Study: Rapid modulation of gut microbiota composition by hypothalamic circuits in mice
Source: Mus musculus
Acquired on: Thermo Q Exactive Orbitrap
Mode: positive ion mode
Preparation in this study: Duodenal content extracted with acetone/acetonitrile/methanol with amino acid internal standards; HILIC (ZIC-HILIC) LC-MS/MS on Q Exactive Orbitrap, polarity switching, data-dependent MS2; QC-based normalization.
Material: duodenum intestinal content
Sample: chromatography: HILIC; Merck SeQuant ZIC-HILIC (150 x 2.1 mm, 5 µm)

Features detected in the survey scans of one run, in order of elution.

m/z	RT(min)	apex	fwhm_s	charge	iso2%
206.0552	19.32	9.9e4	218	-	-
228.1341	19.32	5.3e4	202	-	-
148.9934	19.37	3.1e5	90	-	-
144.1496	19.37	7.6e4	13	-	-
142.9481	19.37	7.5e4	93	-	-
117.1386	19.37	6.0e4	22	-	-
83.0680	19.37	3.9e4	35	-	-
171.1492	19.43	5.9e5	67	1	-
83.0630	19.43	2.9e5	51	-	-
83.0403	19.43	1.3e5	51	-	-
189.1729	19.43	7.6e4	13	-	-
143.1543	19.43	4.8e4	13	-	-
83.0514	19.43	4.2e4	48	-	-
116.0707	19.48	1.6e6	26	-	-
83.0583	19.48	3.2e5	22	-	-
161.1648	19.53	3.0e5	19	-	-
204.1343	19.59	5.7e4	19	-	-
104.0706	19.64	1.6e6	70	-	-
124.1001	19.64	8.4e5	13	-	-
91.0583	19.64	5.7e5	13	-	-
94.0621	19.64	3.7e5	13	-	-
142.9386	19.64	5.9e4	99	-	-
535.2932	19.69	6.2e4	26	2	-
114.1002	19.69	5.7e4	42	-	-
107.9669	19.75	9.6e5	109	-	-
165.9255	19.75	9.2e4	93	-	-
175.9543	19.75	7.1e4	93	-	-
123.0996	19.75	4.5e4	77	-	-
131.1291	19.80	1.0e6	16	-	-
123.9408	19.80	2.2e5	102	-	-
192.9445	19.80	1.9e5	93	-	-
69.0449	19.80	1.5e5	767	-	-
110.0601	19.80	1.4e5	71	-	-
81.0474	19.80	8.9e4	103	-	-
135.0028	19.80	8.3e4	86	-	-
123.0553	19.85	7.1e5	180	-	-
161.1284	19.85	8.5e4	32	-	-
208.9183	19.85	7.0e4	99	-	-
277.9218	19.85	5.7e4	86	-	-
82.9449	19.85	4.6e4	125	-	-
250.9028	19.85	3.6e4	77	-	-
112.0822	19.91	7.5e4	10	-	-
136.0870	19.96	1.3e5	16	-	-
112.0904	19.96	1.1e5	13	-	-
113.0840	20.01	2.2e5	16	-	-
83.0805	20.01	1.4e5	32	-	-
134.0689	20.01	1.3e5	16	-	-
112.0912	20.01	8.9e4	16	-	-
112.1187	20.01	5.8e4	13	-	-
76.0394	20.07	1.8e6	32	-	-
188.1757	20.07	1.7e6	16	1	-
180.0866	20.07	4.8e5	13	-	-
152.0541	20.07	9.5e4	16	-	-
138.1026	20.07	3.9e4	142	-	-
103.1230	20.12	4.6e5	16	-	-
146.0812	20.17	1.1e6	23	-	-
114.0345	20.17	4.7e4	61	-	-
84.0664	20.17	4.1e4	39	-	-
83.0407	20.23	9.8e4	48	-	-
114.0624	20.28	1.8e5	45	-	-
81.0337	20.28	4.3e4	67	-	-
159.1492	20.33	1.4e5	19	-	-
181.9882	20.33	1.2e5	35	-	-
174.1601	20.33	6.5e4	26	-	-
147.1492	20.33	5.4e4	19	-	-
142.0975	20.44	1.6e5	23	-	-
220.9344	20.50	7.1e4	45	-	-
213.0182	20.50	5.6e4	39	-	-
198.0105	20.50	3.7e4	29	-	-
181.0284	20.55	6.7e5	36	1	-
125.9859	20.55	2.4e5	42	-	-
129.1386	20.55	2.1e5	19	-	-
227.0338	20.55	1.4e5	45	-	-
186.0186	20.55	1.0e5	52	-	-
186.0074	20.55	8.8e4	39	-	-
296.9704	20.55	7.7e4	23	-	-
171.0056	20.55	6.6e4	36	-	-
207.9893	20.55	6.6e4	39	-	-
140.0015	20.55	6.3e4	36	-	-
312.9426	20.55	5.7e4	45	-	-
313.9607	20.55	4.8e4	26	-	-
375.2245	20.55	4.6e4	19	-	-
237.9245	20.55	3.9e4	65	-	-
208.0393	20.60	3.9e5	39	1	-
225.0294	20.60	3.1e5	58	1	-
184.0030	20.60	2.8e5	52	-	-
193.9737	20.60	2.5e5	48	-	-
102.0339	20.60	1.6e5	36	-	-
210.9638	20.60	9.3e4	55	-	-
139.0179	20.60	8.6e4	36	-	-
268.9804	20.60	7.5e4	87	-	-
251.9902	20.60	5.6e4	52	-	-
203.0087	20.60	4.8e4	52	-	-
200.0230	20.60	3.8e4	29	-	-
222.0550	20.60	3.6e4	45	-	-
222.9985	20.60	3.6e4	48	-	-
122.5471	20.66	1.5e5	36	-	-
81.0477	20.66	7.9e4	13	-	-
241.9614	20.66	4.9e4	55	-	-
227.9538	20.66	3.9e4	45	-	-
224.9713	20.66	3.6e4	45	-	-
118.0663	20.77	1.8e5	19	-	-
155.0927	20.82	1.8e5	19	-	-
83.0812	20.87	1.1e5	48	-	-
114.1000	20.87	5.4e4	26	-	-
121.0839	20.87	4.0e4	32	-	-
144.9822	20.98	1.1e6	16	-	-
79.9898	21.03	5.1e5	94	-	-
114.0622	21.03	1.5e5	103	-	-
110.0601	21.03	1.3e5	39	-	-
151.0615	21.25	1.7e6	113	-	-
144.9822	21.25	1.2e6	13	-	-
206.0553	21.36	6.1e4	174	-	-
83.0559	21.46	9.6e4	19	-	-
89.1073	21.57	1.0e6	10	-	-
151.0614	21.73	1.7e6	32	-	-
104.0706	21.73	8.7e5	74	-	-
90.1107	21.73	4.2e5	16	-	-
111.0893	21.73	1.5e5	16	-	-
261.6608	21.73	3.7e4	32	-	-
174.0848	21.78	9.8e4	16	-	-
90.1043	21.78	7.0e4	16	-	-
189.0320	21.78	4.1e4	13	-	-
79.9898	21.84	5.6e5	16	-	-
151.0965	21.84	1.6e5	597	-	-
83.0804	21.84	1.2e5	77	-	-
83.0814	21.94	7.9e4	38	-	-
151.0614	22.00	1.7e6	26	-	-
75.0998	22.05	1.2e5	690	-	-
174.1349	22.37	1.9e5	20	-	-
151.0615	22.48	1.8e6	26	-	-
130.1591	22.48	8.9e5	684	-	-
104.0706	22.48	7.7e5	29	-	-
201.9909	22.48	8.4e4	145	-	-
240.9436	22.48	4.0e4	64	-	-
223.9616	22.48	4.0e4	174	-	-
161.1284	22.48	3.7e4	42	-	-
197.0008	22.54	4.0e5	389	-	-
83.0408	22.54	1.0e5	51	-	-
132.0963	22.54	4.1e4	36	-	-
79.9898	22.59	5.1e5	45	-	-
121.0838	22.59	3.9e4	74	-	-
162.0760	22.64	4.2e5	22	-	-
180.0866	22.64	2.7e5	19	-	-
152.0541	22.64	7.1e4	51	-	-
110.0571	22.64	4.0e4	106	-	-
146.0812	22.70	1.2e6	22	1	-
164.0918	22.70	1.9e5	22	-	-
154.9902	22.75	6.1e4	154	-	-
129.1046	22.75	5.3e4	68	-	-
137.0458	22.80	1.7e6	308	-	-
104.0706	22.80	1.7e6	19	-	-
115.0695	22.80	1.2e6	103	-	-
111.0553	22.80	9.2e5	13	-	-
126.0550	22.80	5.6e5	103	-	-
118.0662	22.80	4.1e5	13	-	-
61.0287	22.80	3.8e5	16	-	-
111.0441	22.80	3.2e5	13	-	-
177.1022	22.80	2.7e5	22	-	-
203.1390	22.80	2.1e5	32	-	-
189.1233	22.80	2.0e5	35	-	-
160.0756	22.80	1.8e5	22	-	-
114.0621	22.80	1.7e5	58	-	-
161.0920	22.80	1.5e5	61	-	-
209.9459	22.80	1.4e5	232	-	-
110.0601	22.80	1.4e5	267	-	-
75.0571	22.80	1.4e5	13	-	-
75.0634	22.80	1.0e5	13	-	-
634.5404	22.80	1.0e5	546	-	-
215.1389	22.80	8.5e4	16	-	-
121.0760	22.80	7.7e4	19	-	-
231.1702	22.80	7.0e4	58	-	-
196.0969	22.80	6.4e4	64	-	-
662.5716	22.80	6.1e4	167	-	-
112.0393	22.80	5.2e4	74	-	-
210.1124	22.80	4.7e4	55	-	-
158.0812	22.80	4.4e4	154	-	-
213.1233	22.80	4.3e4	45	-	-
154.0723	22.80	4.2e4	219	-	-
124.0393	22.80	4.2e4	122	-	-
611.5430	22.80	4.0e4	212	-	-
168.0655	22.80	3.9e4	100	-	-
81.0337	22.80	3.8e4	35	-	-
73.0842	22.80	3.8e4	19	-	-
295.2265	22.80	3.7e4	77	-	-
245.1857	22.80	3.7e4	32	-	-
129.0739	22.80	3.6e4	45	-	-
208.1192	22.80	3.6e4	151	-	-
348.3104	22.86	5.2e4	132	-	-
267.9624	22.86	3.7e4	154	-	-
83.0807	22.91	1.3e5	45	-	-
125.1073	22.96	6.3e4	479	-	-
636.5544	22.96	5.7e4	148	-	-
144.9822	23.02	1.3e6	109	-	-
130.1590	23.02	8.3e5	61	-	-
123.0553	23.02	7.2e5	231	-	-
141.1134	23.02	5.1e5	80	-	-
114.0630	23.02	1.9e5	42	-	-
610.5404	23.02	8.3e4	527	-	-
238.0992	23.02	6.2e4	315	-	-
